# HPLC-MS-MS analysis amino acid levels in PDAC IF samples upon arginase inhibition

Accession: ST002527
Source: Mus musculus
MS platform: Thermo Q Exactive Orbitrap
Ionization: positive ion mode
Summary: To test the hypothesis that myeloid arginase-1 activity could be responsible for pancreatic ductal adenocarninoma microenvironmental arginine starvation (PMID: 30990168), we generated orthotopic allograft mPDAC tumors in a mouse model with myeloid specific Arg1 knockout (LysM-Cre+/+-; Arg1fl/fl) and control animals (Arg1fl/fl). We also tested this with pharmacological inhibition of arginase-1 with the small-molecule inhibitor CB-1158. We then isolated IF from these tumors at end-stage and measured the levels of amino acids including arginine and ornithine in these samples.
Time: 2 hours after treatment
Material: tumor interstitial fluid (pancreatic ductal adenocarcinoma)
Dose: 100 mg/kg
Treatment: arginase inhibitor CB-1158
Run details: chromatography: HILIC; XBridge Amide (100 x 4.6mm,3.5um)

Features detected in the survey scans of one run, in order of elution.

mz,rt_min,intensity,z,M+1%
158.0122,8.24,6.1e4,-,-
230.1119,8.24,5.8e4,-,-
156.1379,8.24,5.1e4,-,-
104.1445,8.27,4.7e5,-,-
205.0678,8.27,3.3e5,-,-
231.0930,8.27,2.0e5,-,-
224.1252,8.27,1.9e5,-,-
117.0765,8.27,1.9e5,-,-
259.0921,8.27,1.5e5,-,-
112.1120,8.27,7.8e4,-,-
150.1123,8.27,7.6e4,-,-
221.0416,8.27,7.5e4,-,-
142.1225,8.27,5.7e4,-,-
415.0475,8.27,4.6e4,-,-
149.0706,8.27,4.6e4,-,-
88.1120,8.27,4.5e4,-,-
316.0316,8.27,4.1e4,-,-
219.1225,8.27,4.1e4,-,-
407.0739,8.27,3.5e4,-,-
186.1056,8.29,7.3e5,-,-
459.1834,8.29,2.3e5,-,-
227.1133,8.29,1.1e5,-,-
104.0835,8.29,9.2e4,-,-
143.1177,8.29,7.8e4,-,-
104.0318,8.29,6.4e4,-,-
107.0742,8.29,5.4e4,-,-
203.1832,8.29,4.5e4,-,-
105.0656,8.29,4.0e4,-,-
289.1435,8.31,7.7e5,1,10
227.0790,8.31,4.1e5,1,9
219.0262,8.31,3.2e5,-,-
293.0627,8.31,2.0e5,-,-
263.0735,8.31,1.8e5,-,-
497.1390,8.31,1.6e5,-,-
481.1649,8.31,1.5e5,-,-
141.0478,8.31,1.3e5,-,-
339.0588,8.31,1.2e5,-,-
277.0889,8.31,1.0e5,-,-
288.1483,8.31,7.7e4,-,-
224.0616,8.31,7.4e4,-,-
